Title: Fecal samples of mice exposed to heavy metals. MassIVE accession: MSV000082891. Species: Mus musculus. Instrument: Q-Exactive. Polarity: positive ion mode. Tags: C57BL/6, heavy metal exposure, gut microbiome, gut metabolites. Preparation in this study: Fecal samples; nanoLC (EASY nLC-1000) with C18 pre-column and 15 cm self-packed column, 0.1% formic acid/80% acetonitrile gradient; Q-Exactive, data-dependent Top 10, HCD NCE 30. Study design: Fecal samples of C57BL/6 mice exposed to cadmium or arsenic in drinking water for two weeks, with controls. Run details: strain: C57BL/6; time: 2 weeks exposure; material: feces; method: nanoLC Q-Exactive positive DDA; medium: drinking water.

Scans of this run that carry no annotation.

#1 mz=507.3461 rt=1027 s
Big peaks: 355.2633 356.2670 374.2775
Mid-size peaks: 98.9847 279.2326 373.2742
Small peaks: 81.0708 95.0497 109.1016 155.0468 159.1170 214.1674 221.1900 319.2423 320.2457 337.2547 338.2573 357.2693

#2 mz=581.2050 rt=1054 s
Big peaks: 98.9848 229.0117 355.2633
Mid-size peaks: 73.0476 91.0580 155.0471 285.0100 285.0750 286.9998 303.0295 355.0692 373.2760
Small peaks: 55.0175 105.1339 107.0867 229.0644 247.1729

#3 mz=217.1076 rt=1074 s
Big peaks: 111.0447 155.0707 173.0813 217.1064
Mid-size peaks: 55.0551 69.0706 83.0499 89.0603 101.0604 111.1173 129.0549 199.0962
Small peaks: 77.9696 83.0863 85.0650 123.0247 181.8382 207.8599

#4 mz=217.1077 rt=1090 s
Big peaks: 111.0447 155.0704 173.0814 217.1065
Mid-size peaks: 69.0707 83.0498 89.0604 101.0603 111.1170 129.0549
Small peaks: 199.0973

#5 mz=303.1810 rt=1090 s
Big peaks: 171.0143 221.1027 237.0976 303.1808
Mid-size peaks: 153.0036 155.0186 219.0872 241.0428 285.1704
Small peaks: 60.0718 62.0335 69.0344 109.1019 180.1022 243.1494

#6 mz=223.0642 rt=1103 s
Big peaks: 149.0238
Mid-size peaks: 52.0732 79.0551 116.0516 121.1009 177.0546 177.1642 195.1154 223.0625

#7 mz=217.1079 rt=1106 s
Big peaks: 111.0446 155.0707 173.0811 217.1065
Mid-size peaks: 69.0708 85.0651 89.0604 101.0603 111.1170 199.0967
Small peaks: 70.0230 214.1032

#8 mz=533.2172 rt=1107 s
Big peaks: 142.9388
Mid-size peaks: 413.2687 533.2158
Small peaks: 129.1708 348.1810

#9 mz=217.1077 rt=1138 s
Big peaks: 111.0444 155.0704 173.0813 217.1061
Mid-size peaks: 60.0732 69.0712 83.0498 87.0446 89.0605 98.8822 197.8966 199.0959

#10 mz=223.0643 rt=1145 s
Big peaks: 149.0234 223.0641
Mid-size peaks: 121.1024 148.9465 177.0552 217.2401

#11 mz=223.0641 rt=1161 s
Big peaks: 149.0236
Mid-size peaks: 191.1597 191.8517 210.1499 223.0640

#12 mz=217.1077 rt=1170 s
Big peaks: 155.0708 173.0815 217.1065
Mid-size peaks: 101.0606 111.0448 111.1174
Small peaks: 50.0777

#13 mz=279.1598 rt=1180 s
Big peaks: 149.0238
Mid-size peaks: 57.0710 81.0708 86.0973
